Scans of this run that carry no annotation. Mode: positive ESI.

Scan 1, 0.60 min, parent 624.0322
m/z | relative abundance
:-: | :-:
393.9692 | 36
477.9877 | 50
540.0040 | 132
558.0156 | 45
622.0286 | 1000

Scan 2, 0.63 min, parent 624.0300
m/z | relative abundance
:-: | :-:
393.9688 | 33
475.9912 | 36
477.9882 | 46
540.0054 | 113
558.0150 | 45
622.0284 | 1000
624.0331 | 31

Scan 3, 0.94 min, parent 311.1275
m/z | relative abundance
:-: | :-:
114.0904 | 194
136.0751 | 158
152.0368 | 267
170.0476 | 396
188.0585 | 412
198.0435 | 671
206.0704 | 138
216.0531 | 1000
234.0654 | 325
299.1017 | 189

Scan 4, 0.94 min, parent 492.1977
m/z | relative abundance
:-: | :-:
172.0440 | 1000
190.0548 | 647
208.0651 | 424
266.0303 | 359
283.1324 | 658
284.0392 | 574
285.1276 | 887
302.0514 | 654
303.1378 | 840
379.1126 | 446

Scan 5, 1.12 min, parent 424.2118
m/z | relative abundance
:-: | :-:
152.0376 | 49
170.0490 | 91
188.0589 | 57
198.0437 | 893
199.0472 | 68
216.0540 | 1000
217.0573 | 77
234.0637 | 372
311.1261 | 243
329.1354 | 83

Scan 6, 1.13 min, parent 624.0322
m/z | relative abundance
:-: | :-:
393.9695 | 35
455.9857 | 31
475.9937 | 32
477.9879 | 53
540.0056 | 141
558.0161 | 52
622.0295 | 1000

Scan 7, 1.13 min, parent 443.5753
m/z | relative abundance
:-: | :-:
136.0757 | 218
215.0315 | 397
232.0244 | 248
233.0415 | 442
281.0945 | 290
282.0996 | 365
285.0833 | 250
299.1050 | 606
300.1079 | 1000
416.0308 | 236

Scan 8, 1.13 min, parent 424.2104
m/z | relative abundance
:-: | :-:
152.0377 | 83
170.0488 | 84
188.0592 | 57
198.0438 | 868
199.0470 | 76
216.0542 | 1000
217.0563 | 78
234.0642 | 311
311.1275 | 232
329.1360 | 72

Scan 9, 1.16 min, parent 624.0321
m/z | relative abundance
:-: | :-:
393.9694 | 34
475.9916 | 31
477.9877 | 53
540.0041 | 134
558.0161 | 43
622.0287 | 1000

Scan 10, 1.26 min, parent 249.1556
m/z | relative abundance
:-: | :-:
115.9609 | 92
136.0739 | 1000
137.0775 | 135
139.9849 | 107
142.1096 | 86
152.0622 | 95
175.1169 | 214
178.1212 | 88
191.0170 | 88
236.1227 | 88

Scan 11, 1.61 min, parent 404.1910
m/z | relative abundance
:-: | :-:
139.0833 | 170
144.0795 | 214
159.0919 | 1000
160.0941 | 178
170.0623 | 178
171.0668 | 221
173.1289 | 493
201.1225 | 213
205.1199 | 169
245.0917 | 437

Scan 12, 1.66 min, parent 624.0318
m/z | relative abundance
:-: | :-:
475.9920 | 33
477.9879 | 52
540.0048 | 141
558.0144 | 41
622.0286 | 1000

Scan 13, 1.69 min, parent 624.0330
m/z | relative abundance
:-: | :-:
477.9879 | 59
540.0046 | 119
558.0139 | 49
622.0285 | 1000

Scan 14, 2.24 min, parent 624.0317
m/z | relative abundance
:-: | :-:
393.9688 | 36
477.9873 | 51
540.0051 | 129
558.0134 | 50
622.0286 | 1000

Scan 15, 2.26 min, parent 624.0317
m/z | relative abundance
:-: | :-:
393.9699 | 34
455.9857 | 35
475.9922 | 39
477.9875 | 55
540.0048 | 132
558.0149 | 50
622.0289 | 1000

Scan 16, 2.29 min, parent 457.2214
m/z | relative abundance
:-: | :-:
110.0725 | 1000
129.1013 | 508
148.0612 | 575
183.1141 | 497
185.1646 | 695
201.1225 | 896
213.1584 | 668
225.0972 | 938
229.1187 | 735
264.1074 | 479

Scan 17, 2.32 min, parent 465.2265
m/z | relative abundance
:-: | :-:
116.0680 | 555
120.0786 | 904
129.0991 | 1000
157.0967 | 357
171.1090 | 935
185.0862 | 485
215.1346 | 362
217.1298 | 605
221.1074 | 427
318.1597 | 430

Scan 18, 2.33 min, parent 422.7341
m/z | relative abundance
:-: | :-:
112.0814 | 561
129.0962 | 1000
130.0797 | 660
147.1048 | 782
211.1439 | 927
244.1531 | 948
313.1813 | 784
329.2149 | 527
340.1790 | 567
357.2040 | 878

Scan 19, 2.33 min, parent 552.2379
m/z | relative abundance
:-: | :-:
110.0656 | 300
171.1033 | 572
199.0974 | 653
203.0900 | 343
207.1024 | 690
221.1014 | 417
282.1299 | 358
300.1388 | 318
318.1499 | 1000
319.1527 | 292

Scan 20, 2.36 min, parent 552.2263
m/z | relative abundance
:-: | :-:
120.0716 | 151
171.1005 | 599
199.0929 | 774
203.0875 | 120
207.0975 | 575
221.0972 | 424
282.1246 | 179
300.1344 | 192
318.1427 | 1000
319.1467 | 216

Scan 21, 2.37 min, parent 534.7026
m/z | relative abundance
:-: | :-:
110.0636 | 782
129.0945 | 420
173.1163 | 267
209.0878 | 409
209.1233 | 353
230.0965 | 1000
308.1482 | 341
351.1893 | 298
379.1797 | 334
467.1553 | 313

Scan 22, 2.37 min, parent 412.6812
m/z | relative abundance
:-: | :-:
110.0637 | 797
130.0403 | 329
148.0491 | 367
166.0486 | 847
209.1239 | 388
220.0907 | 523
237.1174 | 1000
238.1213 | 251
251.1310 | 239
350.1921 | 406

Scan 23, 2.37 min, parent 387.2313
m/z | relative abundance
:-: | :-:
110.0636 | 82
126.0821 | 82
129.0932 | 165
136.0643 | 80
143.1077 | 1000
144.1099 | 77
171.1005 | 479
171.1362 | 199
217.1389 | 333
218.1434 | 82

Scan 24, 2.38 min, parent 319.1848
m/z | relative abundance
:-: | :-:
110.0629 | 1000
112.0789 | 114
123.0462 | 147
140.0700 | 116
155.0794 | 174
213.1182 | 162
235.1020 | 145
277.1180 | 226
288.1798 | 117
312.1493 | 116

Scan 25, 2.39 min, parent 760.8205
m/z | relative abundance
:-: | :-:
169.0842 | 337
213.0703 | 218
240.1150 | 407
241.0626 | 285
342.1009 | 1000
360.1105 | 338
413.1321 | 471
431.1423 | 204
444.2082 | 217
612.2840 | 248

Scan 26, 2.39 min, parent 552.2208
m/z | relative abundance
:-: | :-:
120.0730 | 163
171.0992 | 569
199.0916 | 629
203.0842 | 168
207.0958 | 582
221.0955 | 369
282.1225 | 348
300.1317 | 275
318.1389 | 1000
319.1421 | 169

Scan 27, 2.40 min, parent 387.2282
m/z | relative abundance
:-: | :-:
118.0801 | 109
129.0549 | 110
129.0915 | 202
143.1060 | 1000
147.1010 | 156
157.1214 | 186
171.0987 | 633
171.1337 | 149
199.1269 | 114
217.1366 | 436

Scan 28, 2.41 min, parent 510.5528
m/z | relative abundance
:-: | :-:
110.0654 | 796
136.0685 | 1000
175.1085 | 520
181.0971 | 255
201.0753 | 259
209.0908 | 355
266.1087 | 376
304.1436 | 246
417.2189 | 352
488.2523 | 345

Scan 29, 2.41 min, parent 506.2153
m/z | relative abundance
:-: | :-:
110.0650 | 1000
129.0946 | 365
136.0673 | 970
157.1241 | 361
175.1085 | 499
201.0757 | 403
209.0909 | 305
337.1794 | 341
365.1701 | 375
488.2515 | 556

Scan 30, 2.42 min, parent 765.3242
m/z | relative abundance
:-: | :-:
110.0653 | 763
175.1082 | 567
181.0963 | 441
209.0937 | 499
337.1747 | 532
408.2095 | 366
436.2028 | 532
651.7626 | 491
652.2667 | 355
765.3220 | 1000

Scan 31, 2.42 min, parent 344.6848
m/z | relative abundance
:-: | :-:
110.0651 | 261
120.0745 | 354
129.0954 | 685
130.0802 | 361
136.0675 | 439
147.1043 | 440
187.1327 | 1000
188.1367 | 360
226.1405 | 428
244.1497 | 803

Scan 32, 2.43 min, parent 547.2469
m/z | relative abundance
:-: | :-:
120.0723 | 588
129.0954 | 598
136.0687 | 1000
155.0701 | 593
157.1244 | 730
159.1033 | 700
169.1247 | 512
173.0813 | 586
201.1100 | 579
272.1411 | 491

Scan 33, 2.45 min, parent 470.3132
m/z | relative abundance
:-: | :-:
120.0760 | 151
129.0970 | 284
136.0701 | 1000
137.0733 | 257
147.0714 | 246
159.1060 | 450
187.1006 | 122
235.1327 | 121
260.1467 | 186
281.1368 | 201

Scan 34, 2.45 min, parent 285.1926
m/z | relative abundance
:-: | :-:
125.0631 | 97
129.0986 | 348
130.0815 | 578
147.1071 | 592
183.1416 | 157
185.1562 | 200
199.1701 | 241
226.1462 | 127
244.1555 | 1000
245.1566 | 135

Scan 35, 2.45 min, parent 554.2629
m/z | relative abundance
:-: | :-:
129.0965 | 658
136.0705 | 705
157.1264 | 729
171.1042 | 1000
185.0841 | 415
185.1207 | 575
199.0987 | 797
201.1141 | 450
207.1035 | 663
318.1520 | 608

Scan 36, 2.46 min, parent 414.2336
m/z | relative abundance
:-: | :-:
110.0673 | 248
120.0768 | 302
129.0966 | 1000
141.0955 | 476
143.1119 | 233
159.0846 | 299
168.0693 | 631
169.0896 | 367
254.1375 | 242
300.1774 | 485

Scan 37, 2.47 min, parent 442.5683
m/z | relative abundance
:-: | :-:
110.0668 | 463
120.0751 | 857
129.0975 | 1000
141.0981 | 476
169.0907 | 571
169.1255 | 480
171.1044 | 480
175.1118 | 628
185.0471 | 487
185.1203 | 520

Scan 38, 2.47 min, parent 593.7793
m/z | relative abundance
:-: | :-:
102.0523 | 611
120.0738 | 507
129.0955 | 1000
133.0571 | 469
136.0699 | 507
171.1044 | 507
173.1226 | 361
187.0987 | 410
197.1183 | 351
203.1148 | 415

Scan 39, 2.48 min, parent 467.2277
m/z | relative abundance
:-: | :-:
110.0669 | 275
120.0758 | 243
129.0959 | 547
136.0692 | 1000
143.1166 | 243
169.1277 | 207
175.1071 | 285
186.1156 | 248
187.1346 | 481
253.1102 | 186

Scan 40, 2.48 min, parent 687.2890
m/z | relative abundance
:-: | :-:
102.0508 | 403
148.0547 | 730
157.1265 | 450
201.0774 | 365
261.1324 | 1000
337.1825 | 419
365.1761 | 375
436.2108 | 355
521.7093 | 394
622.2669 | 423

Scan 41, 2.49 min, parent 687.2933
m/z | relative abundance
:-: | :-:
102.0513 | 654
110.0679 | 614
148.0549 | 873
185.1205 | 602
201.0796 | 498
261.1335 | 1000
337.1823 | 660
436.2102 | 634
521.7114 | 733
622.2706 | 831

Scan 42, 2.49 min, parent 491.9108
m/z | relative abundance
:-: | :-:
129.0976 | 978
147.1076 | 218
187.1002 | 225
217.0717 | 202
244.1552 | 1000
283.1279 | 353
290.0854 | 246
301.1384 | 169
396.2079 | 199
414.2165 | 260

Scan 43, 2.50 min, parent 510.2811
m/z | relative abundance
:-: | :-:
110.0674 | 668
129.0966 | 163
136.0700 | 234
178.1264 | 342
223.1462 | 1000
224.1462 | 135
242.1394 | 260
251.1399 | 600
361.1834 | 276
510.2814 | 271

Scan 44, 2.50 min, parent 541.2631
m/z | relative abundance
:-: | :-:
110.0673 | 454
129.0972 | 738
136.0710 | 463
143.1117 | 706
156.0690 | 1000
173.1216 | 567
213.0762 | 518
226.1470 | 506
227.1061 | 512
287.1194 | 392

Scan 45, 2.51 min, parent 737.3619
m/z | relative abundance
:-: | :-:
129.0976 | 813
186.1160 | 215
244.1541 | 1000
245.1592 | 207
283.1285 | 226
301.1377 | 344
396.2018 | 177
414.2171 | 562
514.2803 | 148
737.3582 | 230

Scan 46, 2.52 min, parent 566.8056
m/z | relative abundance
:-: | :-:
110.0668 | 269
129.0965 | 257
173.1207 | 1000
201.1138 | 437
213.0776 | 242
216.1248 | 197
223.1448 | 155
230.1026 | 470
231.0867 | 327
254.1401 | 173

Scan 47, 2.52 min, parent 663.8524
m/z | relative abundance
:-: | :-:
129.0965 | 1000
141.0965 | 414
147.1073 | 330
169.0889 | 569
200.1294 | 263
201.1155 | 214
248.1501 | 492
300.1769 | 517
301.1784 | 287
663.8513 | 593

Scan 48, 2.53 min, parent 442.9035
m/z | relative abundance
:-: | :-:
129.0963 | 1000
130.0795 | 319
141.0963 | 377
189.0781 | 379
217.0723 | 689
248.1501 | 350
344.1752 | 891
358.1656 | 326
386.1612 | 608
441.2217 | 477

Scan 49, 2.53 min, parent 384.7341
m/z | relative abundance
:-: | :-:
102.0541 | 310
110.0657 | 499
120.0763 | 729
129.0974 | 843
147.1083 | 412
155.0736 | 369
185.1533 | 335
229.1439 | 535
244.1544 | 1000
281.1474 | 531

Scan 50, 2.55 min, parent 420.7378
m/z | relative abundance
:-: | :-:
129.0945 | 341
147.1040 | 230
155.0723 | 869
187.0600 | 213
199.1683 | 558
218.1372 | 350
256.1132 | 260
284.1064 | 1000
300.1368 | 220
397.1850 | 217

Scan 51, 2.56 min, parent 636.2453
m/z | relative abundance
:-: | :-:
104.0465 | 259
127.0801 | 262
143.1089 | 195
171.1025 | 200
175.0789 | 251
187.0962 | 225
203.0728 | 393
260.0903 | 1000
261.0931 | 240
264.0840 | 479

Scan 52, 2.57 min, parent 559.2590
m/z | relative abundance
:-: | :-:
101.0626 | 121
196.1266 | 76
197.1117 | 174
201.1058 | 1000
202.1073 | 105
214.1351 | 154
229.0987 | 258
246.1232 | 74
313.1592 | 157
357.1452 | 334

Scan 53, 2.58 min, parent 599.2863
m/z | relative abundance
:-: | :-:
120.0699 | 482
129.0896 | 372
155.0676 | 812
169.0828 | 447
183.1326 | 511
284.0995 | 1000
369.1815 | 441
397.1728 | 855
486.2115 | 619
599.2830 | 461

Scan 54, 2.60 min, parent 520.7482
m/z | relative abundance
:-: | :-:
127.0738 | 1000
133.0473 | 367
143.1022 | 316
155.0656 | 774
169.1157 | 572
197.1086 | 357
217.0579 | 455
248.1347 | 577
330.1293 | 312
413.1585 | 684

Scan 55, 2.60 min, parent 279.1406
m/z | relative abundance
:-: | :-:
103.0438 | 174
120.0687 | 1000
121.0717 | 120

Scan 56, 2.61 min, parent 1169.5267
m/z | relative abundance
:-: | :-:
129.0901 | 317
155.0660 | 213
230.0534 | 253
472.1912 | 729
473.1948 | 205
474.1988 | 167
635.2316 | 217
680.1938 | 182
698.1995 | 228
1169.5326 | 1000

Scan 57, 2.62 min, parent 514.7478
m/z | relative abundance
:-: | :-:
110.0594 | 646
120.0690 | 646
129.0873 | 1000
143.0654 | 584
169.1127 | 476
173.1093 | 450
185.0718 | 689
185.1126 | 491
185.1444 | 455
214.0953 | 556

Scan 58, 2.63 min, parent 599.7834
m/z | relative abundance
:-: | :-:
120.0676 | 1000
129.0889 | 261
143.1021 | 765
155.0648 | 267
169.1147 | 271
171.0944 | 600
185.0731 | 313
441.2209 | 595
441.7246 | 365
599.7916 | 708

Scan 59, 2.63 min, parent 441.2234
m/z | relative abundance
:-: | :-:
147.0962 | 344
155.0641 | 172
171.0945 | 359
172.0906 | 184
200.0809 | 254
226.1299 | 187
242.1228 | 237
244.1386 | 1000
284.1650 | 274
299.1378 | 308

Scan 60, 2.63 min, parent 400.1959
m/z | relative abundance
:-: | :-:
120.0680 | 1000
121.0709 | 149
143.1022 | 545
157.0803 | 330
173.1094 | 417
175.0993 | 232
185.0720 | 322
201.1005 | 148
255.1168 | 339
272.1417 | 158

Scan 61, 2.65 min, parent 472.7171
m/z | relative abundance
:-: | :-:
120.0681 | 233
143.1019 | 239
169.1147 | 658
175.0993 | 330
197.1066 | 233
231.0866 | 279
242.1225 | 307
411.1893 | 248
428.2133 | 1000
429.2176 | 255

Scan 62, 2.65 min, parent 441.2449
m/z | relative abundance
:-: | :-:
129.0869 | 281
136.0605 | 219
143.1021 | 227
147.0979 | 282
155.0635 | 227
171.0944 | 317
200.0805 | 398
242.1223 | 266
244.1387 | 1000
299.1401 | 261

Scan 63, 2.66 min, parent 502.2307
m/z | relative abundance
:-: | :-:
110.0588 | 133
129.0872 | 130
143.0655 | 215
172.0537 | 170
183.1281 | 115
201.1014 | 1000
203.1164 | 195
229.0934 | 415
285.1256 | 205
300.1219 | 265

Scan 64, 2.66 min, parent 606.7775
m/z | relative abundance
:-: | :-:
110.0583 | 737
120.0684 | 743
129.0886 | 1000
155.0636 | 490
166.0434 | 420
183.0926 | 433
183.1288 | 402
187.0507 | 433
197.1080 | 508
229.1292 | 477

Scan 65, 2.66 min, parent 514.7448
m/z | relative abundance
:-: | :-:
110.0598 | 606
120.0663 | 731
129.0880 | 1000
136.0618 | 624
159.0750 | 828
169.1113 | 796
175.0997 | 596
215.1134 | 802
226.0963 | 619
243.1107 | 540

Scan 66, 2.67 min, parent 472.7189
m/z | relative abundance
:-: | :-:
120.0683 | 430
143.1027 | 460
169.1166 | 448
175.1003 | 382
183.0919 | 190
197.1068 | 319
231.0888 | 287
232.1156 | 305
242.1229 | 350
428.2155 | 1000

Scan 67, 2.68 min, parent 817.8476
m/z | relative abundance
:-: | :-:
183.1290 | 318
211.1210 | 345
259.0653 | 192
282.1512 | 421
342.0919 | 1000
360.1008 | 304
413.1225 | 569
431.1304 | 279
444.1969 | 442
612.2699 | 394

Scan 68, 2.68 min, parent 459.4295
m/z | relative abundance
:-: | :-:
110.0599 | 828
120.0687 | 562
129.0889 | 323
130.0720 | 214
136.0616 | 1000
147.0966 | 253
166.0431 | 214
235.0933 | 402
237.0970 | 524
257.1137 | 219

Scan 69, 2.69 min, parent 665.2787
m/z | relative abundance
:-: | :-:
120.0682 | 568
136.0611 | 312
155.9936 | 235
171.0955 | 501
199.0885 | 484
203.0983 | 441
217.1089 | 291
229.1304 | 524
300.1256 | 258
318.1319 | 1000

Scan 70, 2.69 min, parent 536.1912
m/z | relative abundance
:-: | :-:
110.0599 | 786
120.0685 | 369
136.0614 | 460
147.0610 | 212
192.0809 | 199
207.1011 | 155
233.1399 | 206
235.0933 | 534
237.0983 | 1000
238.0993 | 171

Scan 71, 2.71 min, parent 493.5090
m/z | relative abundance
:-: | :-:
110.0602 | 1000
120.0685 | 456
136.0613 | 742
162.0846 | 204
192.0809 | 203
195.0667 | 164
207.1028 | 166
235.0927 | 459
237.0974 | 692
257.1101 | 203

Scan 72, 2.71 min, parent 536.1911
m/z | relative abundance
:-: | :-:
110.0601 | 855
120.0680 | 1000
129.0885 | 268
130.0360 | 323
136.0617 | 646
147.0602 | 262
171.0572 | 374
192.0808 | 338
235.0928 | 493
237.0991 | 804

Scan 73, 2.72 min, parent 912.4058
m/z | relative abundance
:-: | :-:
155.0652 | 449
252.1069 | 508
294.1489 | 378
323.1721 | 353
351.1634 | 426
567.2170 | 339
680.2879 | 770
793.3593 | 688
794.3607 | 416
912.4052 | 1000

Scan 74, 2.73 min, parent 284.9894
m/z | relative abundance
:-: | :-:
92.0401 | 137
108.0331 | 1000
109.0355 | 56
130.0023 | 121
131.9991 | 35
155.9942 | 833
156.9964 | 54
157.9905 | 32

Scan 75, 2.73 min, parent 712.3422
m/z | relative abundance
:-: | :-:
155.0637 | 289
203.1159 | 85
284.0921 | 881
285.0950 | 142
300.1201 | 100
369.1710 | 196
397.1617 | 431
398.1648 | 99
486.2001 | 1000
487.2027 | 300

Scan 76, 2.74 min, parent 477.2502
m/z | relative abundance
:-: | :-:
147.0969 | 163
155.0641 | 533
187.0503 | 148
199.1579 | 999
218.1245 | 237
227.1491 | 487
256.1003 | 194
284.0919 | 1000
369.1705 | 192
397.1617 | 357

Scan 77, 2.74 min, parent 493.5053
m/z | relative abundance
:-: | :-:
110.0591 | 936
120.0675 | 614
136.0601 | 1000
175.0995 | 327
192.0788 | 305
201.1002 | 315
215.1162 | 310
219.1239 | 388
235.0945 | 440
237.0952 | 949

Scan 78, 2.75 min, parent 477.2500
m/z | relative abundance
:-: | :-:
129.0871 | 160
155.0637 | 486
199.1576 | 841
218.1249 | 193
227.1483 | 402
256.0996 | 177
284.0913 | 1000
285.0937 | 179
369.1693 | 164
397.1617 | 279

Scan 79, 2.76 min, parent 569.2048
m/z | relative abundance
:-: | :-:
108.0328 | 118
110.0593 | 39
136.0603 | 38
155.9937 | 1000
156.9964 | 59
157.9897 | 39
237.0959 | 75
284.9883 | 754
285.9890 | 78
286.9847 | 213

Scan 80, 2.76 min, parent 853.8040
m/z | relative abundance
:-: | :-:
120.0647 | 421
200.0787 | 250
201.0990 | 277
229.0914 | 326
235.0888 | 365
237.0956 | 1000
265.0885 | 892
325.1509 | 246
382.1382 | 283
647.7316 | 347

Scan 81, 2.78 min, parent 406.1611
m/z | relative abundance
:-: | :-:
110.0633 | 728
120.0716 | 432
135.0580 | 202
136.0651 | 1000
166.0481 | 332
174.0784 | 258
192.0874 | 310
235.1002 | 358
237.1046 | 692
303.1205 | 496

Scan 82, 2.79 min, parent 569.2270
m/z | relative abundance
:-: | :-:
104.0437 | 583
110.0620 | 742
120.0714 | 799
129.0931 | 779
136.0641 | 878
193.0857 | 441
201.1047 | 555
215.1221 | 589
237.1043 | 1000
279.0947 | 723

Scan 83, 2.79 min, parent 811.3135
m/z | relative abundance
:-: | :-:
129.0959 | 540
136.0640 | 1000
169.1182 | 604
229.1005 | 585
229.1375 | 513
241.1127 | 490
270.1252 | 479
303.1160 | 936
400.1644 | 883
707.3206 | 528

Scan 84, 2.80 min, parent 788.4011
m/z | relative abundance
:-: | :-:
197.1210 | 242
242.1409 | 495
259.1667 | 273
272.1505 | 1000
370.1938 | 574
419.2125 | 527
472.2366 | 299
489.2619 | 315
517.2571 | 813
788.3984 | 336

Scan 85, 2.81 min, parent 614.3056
m/z | relative abundance
:-: | :-:
110.0680 | 399
120.0767 | 426
129.0966 | 1000
166.0813 | 392
186.1179 | 456
187.0997 | 608
201.1122 | 532
212.0939 | 436
215.1290 | 475
329.1411 | 498

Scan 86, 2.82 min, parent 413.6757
m/z | relative abundance
:-: | :-:
120.0756 | 413
130.0620 | 379
149.0550 | 313
241.0579 | 271
264.1061 | 1000
326.1326 | 331
362.1627 | 761
362.6634 | 740
378.1628 | 379
413.6772 | 618

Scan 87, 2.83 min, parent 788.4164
m/z | relative abundance
:-: | :-:
197.1251 | 304
242.1459 | 535
259.1718 | 247
272.1558 | 1000
276.1294 | 269
370.2021 | 493
419.2209 | 515
489.2720 | 405
517.2666 | 642
788.4182 | 254

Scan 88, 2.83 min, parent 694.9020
m/z | relative abundance
:-: | :-:
129.1006 | 214
155.0797 | 192
185.1620 | 530
199.1044 | 259
213.1557 | 1000
214.1592 | 148
226.1520 | 146
227.0983 | 181
430.2365 | 160
531.7860 | 220

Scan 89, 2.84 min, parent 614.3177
m/z | relative abundance
:-: | :-:
110.0700 | 373
120.0813 | 1000
129.0998 | 862
136.0735 | 375
187.0685 | 409
197.1236 | 472
215.1379 | 409
237.1215 | 397
245.1835 | 441
329.1504 | 511

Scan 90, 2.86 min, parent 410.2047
m/z | relative abundance
:-: | :-:
104.0517 | 180
120.0796 | 1000
130.0633 | 179
132.0792 | 172
158.0940 | 145
206.0966 | 623
207.0990 | 83
251.1177 | 718
252.1205 | 80
279.1661 | 182

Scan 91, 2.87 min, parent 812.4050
m/z | relative abundance
:-: | :-:
120.0791 | 249
171.1099 | 247
199.1047 | 423
233.1611 | 246
261.1559 | 325
318.1608 | 1000
319.1640 | 146
330.1737 | 380
348.1842 | 296
812.4068 | 169

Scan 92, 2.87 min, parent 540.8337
m/z | relative abundance
:-: | :-:
155.0775 | 455
173.1269 | 363
203.1369 | 391
239.1475 | 1000
256.1277 | 558
284.1187 | 737
352.2247 | 389
368.2680 | 329
454.3391 | 438
482.3391 | 439

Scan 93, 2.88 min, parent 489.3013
m/z | relative abundance
:-: | :-:
120.0799 | 356
129.1022 | 69
132.0985 | 40
159.0890 | 38
183.1476 | 40
229.1518 | 1000
230.1556 | 136
233.1633 | 150
261.1573 | 65
263.1377 | 61

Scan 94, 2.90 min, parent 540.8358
m/z | relative abundance
:-: | :-:
120.0792 | 1000
129.1011 | 391
130.1088 | 282
136.0734 | 401
173.1288 | 335
177.0983 | 437
201.1200 | 323
203.1332 | 266
205.0947 | 266
284.1205 | 498

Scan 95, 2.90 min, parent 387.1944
m/z | relative abundance
:-: | :-:
120.0818 | 149
123.0420 | 161
129.0999 | 151
179.0997 | 139
181.0813 | 194
183.0596 | 523
255.1158 | 1000
256.1212 | 223
357.1414 | 157
387.1953 | 307

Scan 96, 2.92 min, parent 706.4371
m/z | relative abundance
:-: | :-:
129.1024 | 584
130.0687 | 503
184.1093 | 389
212.1036 | 870
244.1650 | 1000
280.1696 | 385
297.1950 | 444
357.2498 | 347
453.2444 | 365
546.8417 | 461

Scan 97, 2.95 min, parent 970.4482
m/z | relative abundance
:-: | :-:
120.0808 | 456
207.1120 | 548
235.1066 | 627
329.1460 | 683
334.1747 | 499
343.1614 | 440
545.2354 | 404
563.2441 | 1000
659.2993 | 511
676.3259 | 304

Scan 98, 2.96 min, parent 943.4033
m/z | relative abundance
:-: | :-:
199.0962 | 213
251.1065 | 241
279.0994 | 345
318.1475 | 1000
461.1937 | 264
465.2061 | 271
495.1772 | 206
608.2542 | 314
626.2637 | 170
943.4027 | 255

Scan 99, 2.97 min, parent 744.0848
m/z | relative abundance
:-: | :-:
200.1259 | 310
212.0913 | 846
244.1514 | 1000
299.1520 | 270
325.1687 | 400
411.2043 | 278
499.2923 | 400
525.3058 | 284
546.8132 | 486
547.3118 | 273

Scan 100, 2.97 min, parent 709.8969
m/z | relative abundance
:-: | :-:
147.1011 | 277
186.1106 | 402
212.0930 | 459
214.1063 | 1000
215.1064 | 238
229.1124 | 273
244.1503 | 521
365.0303 | 281
453.2238 | 254
547.3136 | 375

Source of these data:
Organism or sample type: Homo sapiens
MS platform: maXis
Study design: Human gastrointestinal mucosal biopsies and stool were profiled by untargeted LC-MS metabolomics. Aqueous and organic extraction fractions were measured separately.
Preparation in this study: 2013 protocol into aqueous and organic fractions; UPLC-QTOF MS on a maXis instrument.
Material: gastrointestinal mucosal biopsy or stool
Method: organic extract, maXis
Project: Human dataset
Keywords: Human, Gastrointestinal tract
